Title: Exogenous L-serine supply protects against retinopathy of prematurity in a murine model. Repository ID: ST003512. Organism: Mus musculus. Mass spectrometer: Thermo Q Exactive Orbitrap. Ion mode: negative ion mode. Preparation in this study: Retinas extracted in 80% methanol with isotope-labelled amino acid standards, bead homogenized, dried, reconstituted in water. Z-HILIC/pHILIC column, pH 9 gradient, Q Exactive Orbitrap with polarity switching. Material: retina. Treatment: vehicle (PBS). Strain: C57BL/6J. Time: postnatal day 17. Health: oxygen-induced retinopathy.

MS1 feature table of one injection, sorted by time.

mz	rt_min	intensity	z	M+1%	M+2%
292.8264	21.67	4.6e4	-	-	-
336.8161	21.67	2.7e4	-	-	-
260.9044	21.67	1.8e4	-	-	-
480.7363	21.69	2.6e4	-	-	-
254.8615	21.69	2.1e4	-	-	-
294.8244	21.69	1.9e4	-	-	-
130.9737	21.72	2.3e4	-	-	-
183.9640	21.72	1.6e4	-	-	-
400.7886	21.72	1.2e4	-	-	-
358.7982	21.74	6.9e4	-	-	-
156.9121	21.74	2.0e4	-	-	-
360.7964	21.74	1.8e4	-	-	-
278.8506	21.76	5.0e4	-	-	-
320.8421	21.76	4.9e4	-	-	-
116.9348	21.79	2.3e4	-	-	-
122.0345	21.79	2.2e4	-	-	-
220.8259	21.79	1.5e4	-	-	-
188.9642	21.81	1.8e4	-	-	-
97.9825	21.83	3.9e4	-	-	-
116.9807	21.83	2.0e4	-	-	-
570.7265	21.83	1.6e4	-	-	-
161.9560	21.83	1.6e4	-	-	-
82.9733	21.86	2.4e4	-	-	-
196.9639	21.86	1.9e4	-	-	-
138.9700	21.86	1.4e4	-	-	-
440.8013	21.86	1.3e4	-	-	-
127.8959	21.86	1.2e4	-	-	-
222.9135	21.89	4.4e4	-	-	-
300.8709	21.89	4.3e4	-	-	-
464.7622	21.89	4.1e4	-	-	-
384.8148	21.89	3.8e4	-	-	-
504.7548	21.89	2.5e4	-	-	-
450.7862	21.89	2.3e4	-	-	-
141.9722	21.89	2.2e4	-	-	-
145.9820	21.89	1.8e4	-	-	-
74.9665	21.89	1.8e4	-	-	-
286.8951	21.89	1.8e4	-	-	-
306.8664	21.89	1.7e4	-	-	-
766.6810	21.89	1.6e4	-	-	-
344.8519	21.89	1.6e4	-	-	-
474.8045	21.89	1.6e4	-	-	-
548.7446	21.89	1.4e4	-	-	-
372.8765	21.89	1.4e4	-	-	-
266.9125	21.89	1.3e4	-	-	-
290.8925	21.89	1.3e4	-	-	-
388.8506	21.89	1.3e4	-	-	-
375.8675	21.89	1.3e4	-	-	-
485.7967	21.89	1.2e4	-	-	-
472.8068	21.91	1.1e5	-	-	-
456.8331	21.91	1.1e5	-	-	-
272.9205	21.91	7.8e4	-	-	-
488.7810	21.91	5.6e4	-	-	-
202.9512	21.91	5.5e4	-	-	-
538.7790	21.91	5.2e4	-	-	-
522.8048	21.91	4.0e4	-	-	-
554.7526	21.91	3.9e4	-	-	-
440.8588	21.91	3.9e4	-	-	-
424.8274	21.91	3.4e4	-	-	-
262.9062	21.91	2.7e4	-	-	-
516.7966	21.91	2.4e4	-	-	-
578.7713	21.91	2.3e4	-	-	-
278.8801	21.91	2.2e4	-	-	-
594.7453	21.91	2.1e4	-	-	-
644.7432	21.91	2.1e4	-	-	-
355.8715	21.91	2.0e4	-	-	-
312.9129	21.91	2.0e4	-	-	-
660.7171	21.91	1.9e4	-	-	-
180.9900	21.91	1.9e4	-	-	-
532.7707	21.91	1.6e4	-	-	-
500.8227	21.91	1.6e4	-	-	-
125.8975	21.91	1.6e4	-	-	-
84.6152	21.91	1.6e4	-	-	-
410.8325	21.91	1.6e4	-	-	-
628.7686	21.91	1.5e4	-	-	-
506.8308	21.91	1.4e4	-	-	-
466.7599	21.91	1.3e4	-	-	-
159.0080	21.94	6.6e4	-	-	-
134.9717	21.94	5.1e4	-	-	-
82.9734	21.94	2.7e4	-	-	-
363.8584	21.94	2.7e4	-	-	-
371.8455	21.94	2.6e4	-	-	-
196.9342	21.94	2.1e4	-	-	-
282.8864	21.94	2.1e4	-	-	-
379.8324	21.94	1.6e4	-	-	-
383.8547	21.94	1.5e4	-	-	-
490.7788	21.94	1.3e4	-	-	-
304.8683	21.96	1.0e5	-	-	-
184.9280	21.96	5.8e4	-	-	-
162.9959	21.96	3.9e4	-	-	-
204.9645	21.96	2.9e4	-	-	-
244.9735	21.96	2.0e4	-	-	-
122.9906	21.96	1.8e4	-	-	-
158.9487	21.96	1.6e4	-	-	-
178.9755	21.96	1.6e4	-	-	-
78.3747	21.96	1.5e4	-	-	-
262.8828	21.96	1.4e4	-	-	-
84.6161	21.96	1.4e4	-	-	-
562.7968	21.96	1.2e4	-	-	-
398.7905	21.98	3.5e4	-	-	-
261.8819	21.98	2.5e4	-	-	-
